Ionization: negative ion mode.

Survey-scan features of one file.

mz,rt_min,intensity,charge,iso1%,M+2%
173.875,12.56,7.1e0,-,-,-
208.827,12.57,1.1e1,-,-,-
162.836,12.57,2.2e1,-,-,-
125.925,12.57,1.8e1,-,-,-
325.181,12.57,1.3e1,-,-,-
174.830,12.58,1.1e1,-,-,-
182.869,12.58,6.1e0,-,-,-
118.934,12.59,7.6e0,-,-,-
102.946,12.61,1.9e1,-,-,-
101.929,12.61,8.2e0,-,-,-
153.869,12.61,8.1e0,-,-,-
103.918,12.61,5.1e0,-,-,-
118.900,12.62,5.1e0,-,-,-
122.898,12.62,5.1e0,-,-,-
172.830,12.63,3.4e1,-,-,-
125.928,12.63,1.7e1,-,-,-
127.869,12.63,1.3e1,-,-,-
170.834,12.64,3.6e1,-,-,-
159.870,12.64,7.8e0,-,-,-
162.838,12.65,2.8e1,-,-,-
132.867,12.65,5.1e0,-,-,-
161.869,12.66,1.6e1,-,-,-
160.842,12.67,2.9e1,-,-,-
176.837,12.67,1.0e1,-,-,-
102.951,12.68,8.6e0,-,-,-
134.894,12.68,3.7e1,-,-,-
134.985,12.68,9.1e0,-,-,-
145.931,12.68,8.1e0,-,-,-
167.873,12.68,3.0e0,-,-,-
201.852,12.69,8.1e0,-,-,-
101.929,12.70,9.7e0,-,-,-
178.866,12.70,8.7e0,-,-,-
135.896,12.70,7.1e0,-,-,-
405.263,12.71,3.5e1,-,-,-
137.009,12.71,3.0e1,-,-,-
183.013,12.71,1.4e1,-,-,-
141.865,12.71,8.1e0,-,-,-
161.864,12.72,2.0e1,-,-,-
199.847,12.72,1.4e1,-,-,-
146.937,12.72,5.1e0,-,-,-
162.834,12.73,1.9e1,-,-,-
199.808,12.73,1.8e1,-,-,-
162.983,12.74,1.1e1,-,-,-
168.841,12.74,2.2e1,-,-,-
162.842,12.74,2.0e1,-,-,-
118.990,12.74,1.1e1,-,-,-
311.166,12.75,4.6e1,-,-,-
170.836,12.75,4.2e1,-,-,-
136.891,12.75,1.8e1,-,-,-
174.861,12.75,1.1e1,-,-,-
151.879,12.75,7.1e0,-,-,-
195.810,12.76,2.8e1,-,-,-
135.893,12.78,6.1e0,-,-,-
187.852,12.78,3.0e0,-,-,-
127.873,12.79,2.0e1,-,-,-
197.806,12.80,2.9e1,-,-,-
174.831,12.81,2.3e1,-,-,-
216.853,12.81,1.2e1,-,-,-
405.269,12.82,3.0e1,-,-,-
118.931,12.82,8.1e0,-,-,-
101.936,12.82,8.1e0,-,-,-
250.153,12.82,5.1e0,-,-,-
128.925,12.82,4.1e0,-,-,-
199.856,12.83,1.8e1,-,-,-
125.929,12.83,1.3e1,-,-,-
122.895,12.83,4.1e0,-,-,-
118.995,12.84,8.1e0,-,-,-
153.873,12.84,6.1e0,-,-,-
145.931,12.85,4.1e0,-,-,-
117.924,12.86,2.2e1,-,-,-
199.851,12.86,2.1e1,-,-,-
486.287,12.87,2.7e1,-,-,-
117.928,12.88,3.0e1,-,-,-
180.854,12.88,4.1e0,-,-,-
135.900,12.89,4.1e0,-,-,-
164.843,12.90,9.1e0,-,-,-
143.985,12.90,5.1e0,-,-,-
167.855,12.90,4.1e0,-,-,-
174.866,12.90,9.1e0,-,-,-
168.836,12.91,2.8e1,-,-,-
405.262,12.91,2.8e1,-,-,-
146.949,12.91,2.8e0,-,-,-
161.869,12.92,1.7e1,-,-,-
127.867,12.92,1.3e1,-,-,-
122.895,12.92,4.1e0,-,-,-
134.890,12.94,3.5e1,-,-,-
162.841,12.95,2.4e1,-,-,-
279.164,12.95,7.1e0,-,-,-
195.851,12.95,5.7e0,-,-,-
137.005,12.96,2.7e1,-,-,-
325.186,12.96,1.4e1,-,-,-
200.855,12.96,1.0e1,-,-,-
141.873,12.96,9.1e0,-,-,-
272.784,12.96,3.0e0,-,-,-
199.847,12.97,1.4e1,-,-,-
162.980,12.97,1.2e1,-,-,-
136.897,12.97,1.1e1,-,-,-
183.015,12.97,1.1e1,-,-,-
155.868,12.98,6.1e0,-,-,-
113.919,12.98,4.0e0,-,-,-
309.175,12.99,1.8e1,-,-,-
637.132,12.99,6.1e0,-,-,-
104.928,12.99,5.1e0,-,-,-
182.863,13.00,5.1e0,-,-,-
486.293,13.01,1.9e1,-,-,-
118.931,13.01,1.0e1,-,-,-
146.935,13.01,7.1e0,-,-,-
125.928,13.02,1.9e1,-,-,-
476.184,13.02,5.1e0,-,-,-
160.842,13.03,1.8e1,-,-,-
164.840,13.03,6.1e0,-,-,-
263.163,13.04,2.6e1,-,-,-
160.839,13.04,1.8e1,-,-,-
102.948,13.04,1.6e1,-,-,-
172.830,13.05,3.4e1,-,-,-
112.986,13.05,1.0e1,-,-,-
162.838,13.06,1.9e1,-,-,-
157.858,13.06,4.1e0,-,-,-
405.268,13.06,3.3e1,-,-,-
137.005,13.07,2.3e1,-,-,-
101.932,13.07,1.1e1,-,-,-
465.299,13.09,8.2e0,-,-,-
155.866,13.09,7.1e0,-,-,-
199.849,13.10,1.4e1,-,-,-
312.166,13.12,8.1e0,-,-,-
216.862,13.12,9.7e0,-,-,-
134.989,13.12,7.1e0,-,-,-
170.834,13.13,4.7e1,-,-,-
168.835,13.13,3.1e1,-,-,-
429.786,13.13,4.1e0,-,-,-
134.894,13.14,3.5e1,-,-,-
637.143,13.14,9.1e0,-,-,-
162.843,13.15,1.4e1,-,-,-
174.869,13.15,1.3e1,-,-,-
163.860,13.15,1.2e1,-,-,-
486.279,13.16,2.4e1,-,-,-
103.915,13.16,6.1e0,-,-,-
100.932,13.17,3.9e1,-,-,-
195.806,13.17,2.0e1,-,-,-
183.016,13.17,1.1e1,-,-,-
102.949,13.17,1.5e1,-,-,-
457.790,13.17,7.1e0,-,-,-
178.864,13.17,6.7e0,-,-,-
180.870,13.17,6.5e0,-,-,-
117.929,13.18,3.2e1,-,-,-
172.832,13.19,3.8e1,-,-,-
129.864,13.20,6.0e0,-,-,-
161.868,13.21,1.1e1,-,-,-
118.933,13.21,1.0e1,-,-,-
127.871,13.21,1.0e1,-,-,-
353.197,13.21,8.4e0,-,-,-
174.829,13.22,1.7e1,-,-,-
100.930,13.23,3.3e1,-,-,-
162.839,13.23,1.2e1,-,-,-
118.988,13.25,5.1e0,-,-,-
132.902,13.25,4.1e0,-,-,-
180.854,13.26,6.4e0,-,-,-
197.806,13.28,1.8e1,-,-,-
309.165,13.28,1.7e1,-,-,-
199.800,13.28,9.1e0,-,-,-
126.929,13.28,4.1e0,-,-,-
486.273,13.29,2.7e1,-,-,-
183.013,13.29,8.1e0,-,-,-
637.150,13.29,7.1e0,-,-,-
199.853,13.31,2.1e1,-,-,-
159.860,13.31,6.1e0,-,-,-
165.858,13.31,5.1e0,-,-,-
174.826,13.32,1.3e1,-,-,-
161.866,13.32,1.2e1,-,-,-
136.889,13.33,2.4e1,-,-,-
125.930,13.33,1.7e1,-,-,-
112.983,13.34,9.1e0,-,-,-
210.813,13.34,4.1e0,-,-,-
486.284,13.35,2.6e1,-,-,-
125.876,13.35,1.4e1,-,-,-
117.928,13.36,3.2e1,-,-,-
118.922,13.36,1.1e1,-,-,-
709.456,13.36,7.5e0,-,-,-
199.803,13.37,1.3e1,-,-,-
163.856,13.37,1.0e1,-,-,-
123.904,13.37,6.1e0,-,-,-
165.858,13.37,5.1e0,-,-,-
353.205,13.38,1.5e1,-,-,-
134.984,13.39,6.1e0,-,-,-
128.920,13.39,4.1e0,-,-,-
183.853,13.39,4.1e0,-,-,-
171.830,13.39,3.0e0,-,-,-
129.927,13.40,5.1e0,-,-,-
137.008,13.42,3.1e1,-,-,-
125.869,13.42,1.1e1,-,-,-
311.163,13.43,2.1e1,-,-,-
264.156,13.43,7.1e0,-,-,-
118.993,13.43,4.1e0,-,-,-
405.261,13.44,3.0e1,-,-,-
163.864,13.44,1.1e1,-,-,-
184.863,13.44,6.1e0,-,-,-
349.238,13.44,5.1e0,-,-,-
101.922,13.45,6.1e0,-,-,-
154.941,13.45,3.0e0,-,-,-
118.897,13.45,8.1e0,-,-,-
